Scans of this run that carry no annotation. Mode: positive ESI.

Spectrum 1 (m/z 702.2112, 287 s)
strong (>30%): 702.2169 429.0878 371.1033 355.0727
medium (5-30%): 667.1755 519.1323 445.1162 341.0176 297.0864 281.0518 266.9954 223.0651
weak (<5%): 685.1688 503.0996 463.1330 324.9945 315.1055 207.0306

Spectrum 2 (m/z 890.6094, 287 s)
strong (>30%): 890.6182 270.3148
medium (5-30%): 270.3406
weak (<5%): 830.5998 770.5050

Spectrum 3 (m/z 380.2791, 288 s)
strong (>30%): 102.1288
medium (5-30%): 380.2778 149.0270
weak (<5%): 363.3026 348.3323 279.1574 251.0458

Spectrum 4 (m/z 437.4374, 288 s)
strong (>30%): 437.4367 420.3211 377.1267
medium (5-30%): 392.2878 377.1539 339.2867 293.1787 261.0418 217.0498 150.0260 149.0224 88.1141
weak (<5%): 396.2824 294.1717 279.0620 276.1747 127.1486 109.1000

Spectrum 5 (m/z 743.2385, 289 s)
strong (>30%): 743.2430
medium (5-30%): 682.8864 628.5460 628.5231 413.2584 270.3182 59.0656

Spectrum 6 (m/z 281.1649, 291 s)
strong (>30%): 151.0281 150.0266 149.0231
medium (5-30%): 281.1661 207.0923 206.0915 123.0319
weak (<5%): 121.0302

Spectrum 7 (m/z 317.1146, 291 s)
strong (>30%): 317.1168
medium (5-30%): 256.9662 256.9561 88.1117
weak (<5%): 282.2575 128.9502

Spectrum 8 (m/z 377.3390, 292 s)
strong (>30%): 377.3401
medium (5-30%): 256.9638 217.0521
weak (<5%): 360.3981 360.3579 360.3177 342.3096 324.2305 268.2794 261.0396 261.0332 256.9978 235.0677 160.9995 149.0231 98.9727

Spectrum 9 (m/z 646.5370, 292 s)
strong (>30%): 368.3546
medium (5-30%): 646.5457 629.5142 389.2701 371.2587 368.4292 353.2498 335.2421 307.2422 271.2096 256.3009
weak (<5%): 254.2015

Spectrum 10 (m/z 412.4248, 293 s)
strong (>30%): 412.4288 354.3744
medium (5-30%): 395.3924 284.2901 59.0630
weak (<5%): 395.4193 395.3560 394.4050 394.3771 338.3845 324.3239 323.3305 306.3054 302.1473 301.1398 298.3101 282.3058 123.1198

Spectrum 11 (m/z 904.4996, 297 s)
strong (>30%): 904.5083
medium (5-30%): 719.4990
weak (<5%): 887.6667 817.4876 817.4624 697.5104 418.3646 207.9981

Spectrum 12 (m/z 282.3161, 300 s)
strong (>30%): 282.3165 151.0297
medium (5-30%): 208.1005 208.0896 180.9773 152.0305 150.0256 149.0248 58.0655
weak (<5%): 265.2014 223.1539 207.0864 205.1447 205.0921 150.0420 122.0337 65.0427 57.0742

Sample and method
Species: Mus musculus
Treatment: high-fat diet plus streptozotocin
Time: 16 weeks of age
Material: dorsal root ganglia
Strain: C57BL/6
Study: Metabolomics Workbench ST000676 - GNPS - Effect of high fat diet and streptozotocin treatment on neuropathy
